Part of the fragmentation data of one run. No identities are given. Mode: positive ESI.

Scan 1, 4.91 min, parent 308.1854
50-100%: 108.0441	156.0767	308.1857. 20-50%: 156.0108	173.0568. 5-20%: 92.0519	147.0788	218.0273	230.0779	249.1115.

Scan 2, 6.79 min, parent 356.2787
50-100%: 356.2782. 5-20%: 144.1002	297.2045.

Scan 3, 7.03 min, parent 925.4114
50-100%: 922.0037. 20-50%: 923.0110. 5-20%: 159.0898	677.9744	789.9963	925.4069. 0-5%: 382.2014	554.2347	628.2792	672.3026.

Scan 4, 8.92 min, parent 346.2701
50-100%: 346.2690. 5-20%: 327.3108.

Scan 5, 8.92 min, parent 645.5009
50-100%: 345.2359. 5-20%: 346.2391	346.2656. 0-5%: 324.2800	343.2153	347.2739.

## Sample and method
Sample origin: Homo sapiens
Mass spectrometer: maXis
Study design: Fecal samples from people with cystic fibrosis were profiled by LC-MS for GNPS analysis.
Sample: material: feces; clinical group: cystic fibrosis
Project: CF Fecal study
